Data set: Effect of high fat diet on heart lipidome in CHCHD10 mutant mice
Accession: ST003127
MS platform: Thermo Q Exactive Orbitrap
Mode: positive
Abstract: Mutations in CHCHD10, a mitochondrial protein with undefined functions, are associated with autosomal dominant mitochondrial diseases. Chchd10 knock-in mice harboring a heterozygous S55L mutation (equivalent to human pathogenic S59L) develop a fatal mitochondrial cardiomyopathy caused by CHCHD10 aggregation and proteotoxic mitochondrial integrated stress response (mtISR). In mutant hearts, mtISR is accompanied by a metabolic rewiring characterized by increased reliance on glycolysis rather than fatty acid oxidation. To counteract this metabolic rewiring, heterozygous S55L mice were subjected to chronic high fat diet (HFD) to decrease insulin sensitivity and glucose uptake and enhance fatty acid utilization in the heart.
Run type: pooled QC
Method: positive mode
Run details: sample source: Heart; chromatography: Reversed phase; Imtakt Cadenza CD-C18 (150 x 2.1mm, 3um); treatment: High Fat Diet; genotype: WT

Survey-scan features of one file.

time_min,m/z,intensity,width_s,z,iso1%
24.09,988.8298,1.5e6,9,-,-
24.11,936.7998,8.2e6,18,1,73
24.11,962.8149,4.5e6,11,1,80
24.11,965.8304,2.9e6,25,-,-
24.11,997.8905,2.1e6,4,-,-
24.11,945.7278,2.0e6,8,-,-
24.11,934.7897,1.7e6,5,-,-
24.11,651.5340,1.4e6,5,-,-
24.13,813.6556,9.2e6,6,-,-
24.13,788.6139,8.8e6,6,1,46
24.13,806.5695,7.4e6,11,1,68
24.13,760.5841,6.9e6,6,-,-
24.13,795.6279,6.8e6,5,1,54
24.13,834.5985,6.5e6,5,1,58
24.13,782.5693,5.9e6,5,-,-
24.13,787.6676,5.3e6,5,-,-
24.13,792.5534,3.5e6,11,-,-
24.13,758.5668,3.3e6,5,-,-
24.13,1092.8925,2.5e6,6,-,-
24.13,768.5519,2.5e6,11,-,-
24.13,625.5181,2.4e6,6,-,-
24.13,776.5589,2.3e6,5,-,-
24.13,634.5399,7.9e5,8,-,-
24.15,938.8137,7.7e6,23,-,-
24.15,570.5463,5.0e6,8,-,-
24.15,899.8765,4.9e6,8,-,-
24.17,906.8463,7.5e6,15,1,67
24.17,913.8894,6.0e6,9,-,-
24.17,907.7649,3.7e6,17,-,-
24.19,921.7270,4.3e6,9,-,-
24.19,901.6838,3.7e6,10,-,-
24.19,605.5402,3.1e6,6,-,-
24.21,523.4717,4.2e6,9,-,-
24.24,892.8296,6.6e6,14,-,-
24.24,896.7182,2.6e6,13,-,-
24.26,551.5033,6.8e6,11,1,24
24.26,932.8071,4.3e6,19,-,-
24.26,1012.8633,2.5e6,13,-,-
24.26,984.8423,1.3e6,18,-,-
24.30,853.7253,6.3e6,14,1,65
24.30,893.8354,3.6e6,16,-,-
24.30,792.5528,2.5e6,10,-,-
24.32,895.7147,4.2e6,15,-,-
24.32,1028.8605,4.0e6,15,-,-
24.32,1034.9101,3.9e6,8,1,88
24.32,606.6542,2.7e6,5,-,-
24.32,922.7345,2.3e6,8,-,-
24.34,1009.8985,5.2e6,8,-,-
24.34,882.7902,3.5e6,8,-,-
24.34,946.7839,2.6e6,10,-,-
24.36,1021.8965,2.2e6,9,-,-
24.36,958.8274,1.9e6,8,-,-
24.36,634.5393,6.3e5,6,-,-
24.38,810.7531,9.0e6,9,1,66
24.38,1022.9091,7.1e6,8,1,77
24.38,929.7555,3.2e6,9,-,-
24.38,856.7740,2.9e6,8,-,-
24.38,1062.9392,2.6e6,5,-,-
24.38,1029.8653,2.6e6,13,-,-
24.38,995.8812,2.4e6,6,-,-
24.38,844.7372,1.4e6,6,-,-
24.38,894.7544,1.3e6,6,-,-
24.38,372.3185,1.2e6,9,-,-
24.41,906.7895,8.8e6,8,1,64
24.41,931.7712,8.8e6,11,1,46
24.41,957.7860,7.6e6,9,1,63
24.41,964.8305,3.3e6,21,1,93
24.41,933.8096,3.2e6,13,-,-
24.41,983.8016,2.2e6,5,-,-
24.41,921.7733,1.4e6,5,-,-
24.43,880.7748,3.2e6,6,-,-
24.43,834.7539,1.4e6,5,-,-
24.45,788.6156,9.1e6,5,1,35
24.45,908.7714,8.9e6,19,-,-
24.45,806.5674,7.9e6,9,1,54
24.45,966.8462,4.9e6,23,1,89
24.45,1030.8755,3.6e6,14,1,77
24.45,760.5845,2.0e6,17,-,-
24.45,811.6033,1.6e6,6,-,-
24.45,663.4531,1.5e6,7,-,-
24.47,998.9061,7.1e6,25,-,-
24.49,923.7443,3.8e6,19,-,-
24.51,1012.9250,9.0e6,15,-,-
24.53,885.7911,7.0e6,7,-,-
24.53,999.9146,5.2e6,11,-,-
24.53,933.7872,4.6e6,22,-,-
24.53,859.7728,4.5e6,7,-,-
24.53,629.5491,4.0e6,9,-,-
24.53,898.7366,2.4e6,17,-,-
24.55,989.9196,6.0e6,14,-,-
24.55,904.9149,3.6e6,11,-,-
24.57,882.7952,9.2e6,11,1,75
24.57,934.8208,9.2e6,19,1,86
24.57,1013.9262,6.2e6,19,-,-
24.57,579.5291,4.8e6,15,-,-
24.57,908.8614,4.2e6,16,1,48
24.57,924.7482,3.3e6,15,-,-
24.59,855.7381,5.7e6,19,1,60
24.59,602.5216,5.0e6,7,-,-
24.61,894.8441,3.5e6,10,1,71
24.61,897.7291,2.9e6,11,-,-
24.63,576.5058,2.6e6,7,-,-
24.63,960.8396,2.3e6,20,1,68
24.66,861.7740,1.6e6,8,-,-
24.67,810.5993,5.1e6,15,-,-
24.67,807.5706,5.0e6,11,-,-
24.70,959.8024,4.2e6,10,1,58
24.70,1039.9439,3.6e6,10,-,-
24.70,591.5337,2.1e6,7,-,-
24.70,976.8289,2.0e6,11,-,-
24.70,857.7501,1.2e6,4,-,-
24.72,858.7896,8.6e6,7,1,57
24.72,832.7750,3.8e6,9,1,44
24.72,1038.9388,3.3e6,12,-,-
24.72,1024.9255,2.9e6,11,1,57
24.72,821.7415,1.4e6,10,-,-
24.72,796.7372,1.4e6,9,-,-
24.72,1064.9563,1.3e6,11,-,-
24.72,793.5568,1.2e6,10,-,-
24.72,893.7931,1.2e6,9,-,-
24.74,838.7841,9.0e6,11,1,68
24.74,812.6546,5.4e6,9,1,49
24.74,788.6161,4.6e6,5,-,-
24.74,782.5671,3.1e6,6,-,-
24.74,811.6038,2.8e6,6,-,-
24.74,834.6011,2.7e6,25,-,-
24.74,795.6270,2.2e6,10,1,55
24.74,870.7549,1.9e6,9,1,60
24.74,600.5061,1.7e6,7,-,-
24.74,920.7718,1.6e6,5,-,-
24.74,921.7833,1.6e6,6,-,-
24.74,388.3417,1.2e6,14,-,-
24.74,787.6677,1.1e6,9,-,-
24.74,1022.9096,9.5e5,5,-,-
24.74,761.5893,9.2e5,10,-,-
24.76,895.7700,2.0e6,8,-,-
24.76,992.8596,1.9e6,14,1,71
24.76,985.8192,1.2e6,8,-,-
24.76,1012.8715,9.0e5,6,-,-
24.76,769.5546,7.3e5,9,-,-
24.78,1032.8921,3.4e6,16,1,79
24.78,808.7740,2.8e6,7,1,59
24.78,561.5235,1.5e6,11,-,-
24.78,589.5556,1.5e6,9,-,-
24.78,562.5273,9.2e5,7,-,-
24.80,968.8597,4.7e6,20,1,67
24.80,673.5905,2.2e6,9,-,-
24.80,951.7750,1.7e6,15,1,74
24.80,587.5396,1.4e6,10,-,-
24.80,843.7785,1.2e6,7,-,-
24.82,935.8000,7.2e6,17,-,-
24.82,988.8678,3.0e6,10,1,71
24.82,926.7648,2.9e6,15,1,51
24.82,563.5390,2.8e6,12,1,42
24.82,994.8743,2.4e6,19,1,78
24.82,537.5241,1.3e6,10,-,-
24.84,631.5647,4.3e6,10,1,55
24.84,1040.9573,3.7e6,12,1,46
24.84,1026.9375,2.7e6,15,1,54
24.86,905.7140,2.8e6,11,-,-
24.86,961.8202,2.3e6,9,-,-
24.86,1042.9099,1.7e6,7,-,-
24.88,925.7604,4.4e6,16,-,-
24.88,339.2893,6.9e5,9,-,-
24.90,885.7747,2.8e6,16,-,-
24.90,789.6180,2.6e6,15,-,-
24.90,760.5826,2.1e6,21,-,-
24.90,663.4537,1.7e6,163,-,-
24.93,936.8898,5.4e6,12,1,61
24.93,716.6310,1.2e6,4,-,-
24.94,962.8517,5.0e6,21,1,85
24.94,922.8771,3.9e6,11,1,58
24.97,786.5991,3.5e6,11,1,45
24.97,812.6554,3.4e6,15,1,51
24.97,899.7436,2.7e6,12,1,45
24.97,768.5542,2.4e6,20,1,60
24.97,795.6263,1.7e6,15,1,79
24.97,634.5399,1.3e6,56,-,-
24.97,835.6040,1.1e6,5,-,-
24.99,884.7718,6.9e6,15,-,-
24.99,776.5581,1.3e6,16,-,-
25.01,970.8777,8.1e6,14,-,-
25.01,1034.9072,2.9e6,27,1,80
25.01,792.5521,2.7e6,24,1,57
25.01,600.5058,1.9e6,20,-,-
25.01,920.7687,1.3e6,10,-,-
25.01,758.5694,1.1e6,9,-,-
25.01,812.6155,9.0e5,6,-,-
25.03,857.7559,1.8e6,11,1,52
25.03,987.8327,1.3e6,9,-,-
25.03,639.5720,8.0e5,13,-,-
25.03,915.7740,4.6e5,6,-,-
25.05,671.5724,2.0e6,7,-,-
25.05,371.3576,1.6e6,8,-,-
25.05,896.8111,1.3e6,13,-,-
25.05,1015.8875,1.1e6,14,-,-
25.05,1022.9483,1.1e6,6,-,-
25.05,856.7438,1.0e6,10,-,-
25.05,1066.9708,9.2e5,8,1,70
25.05,838.7792,5.1e5,9,-,-
